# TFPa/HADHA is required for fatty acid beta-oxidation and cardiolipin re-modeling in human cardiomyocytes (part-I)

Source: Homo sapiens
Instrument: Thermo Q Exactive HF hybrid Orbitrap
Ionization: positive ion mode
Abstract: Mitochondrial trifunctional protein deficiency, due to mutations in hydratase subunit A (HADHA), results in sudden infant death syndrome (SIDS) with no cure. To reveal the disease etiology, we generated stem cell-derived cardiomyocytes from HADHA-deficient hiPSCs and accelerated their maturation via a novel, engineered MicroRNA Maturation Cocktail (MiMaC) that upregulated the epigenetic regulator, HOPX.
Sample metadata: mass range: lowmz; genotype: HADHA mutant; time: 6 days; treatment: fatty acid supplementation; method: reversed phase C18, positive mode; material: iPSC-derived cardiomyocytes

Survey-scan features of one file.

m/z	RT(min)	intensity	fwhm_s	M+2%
568.1915	3.46	5.9e5	2	36
425.4463	3.46	3.6e5	2	-
916.4095	3.46	2.5e5	2	-
441.3335	3.46	2.2e5	3	-
448.3897	3.46	2.1e5	2	-
383.3993	3.46	2.1e5	2	-
350.3417	3.46	2.0e5	4	-
658.4410	3.46	1.8e5	2	-
431.3874	3.46	1.7e5	2	-
549.4157	3.47	2.4e5	3	-
515.4569	3.47	1.9e5	2	-
899.3827	3.47	1.7e5	2	-
447.3828	3.47	3.1e5	3	-
527.4030	3.47	2.2e5	3	-
342.1677	3.47	1.7e5	4	-
395.3133	3.48	4.0e5	3	-
487.3753	3.48	3.0e5	3	-
390.3575	3.48	2.1e5	2	-
458.4204	3.48	1.9e5	3	-
505.3893	3.49	2.2e5	2	-
531.4883	3.50	4.5e5	4	-
130.1623	3.51	2.4e5	3	-
216.9226	3.52	5.0e5	47	-
409.3787	3.52	3.9e5	2	-
196.1800	3.52	1.7e5	8	-
214.1086	3.52	1.6e5	10	-
211.1935	3.53	2.6e5	11	-
225.2092	3.53	2.1e5	11	-
187.0615	3.54	5.6e5	49	-
548.4671	3.54	5.0e5	2	-
506.4205	3.54	2.7e5	2	-
461.3625	3.54	7.3e5	2	-
226.9512	3.54	3.8e5	47	-
364.3572	3.55	1.6e6	2	-
317.1147	3.55	4.1e5	11	-
323.1965	3.55	2.7e5	11	-
505.4728	3.55	2.6e5	2	-
579.2925	3.55	2.6e5	9	-
427.3546	3.55	1.8e5	2	-
367.3183	3.56	3.8e5	2	-
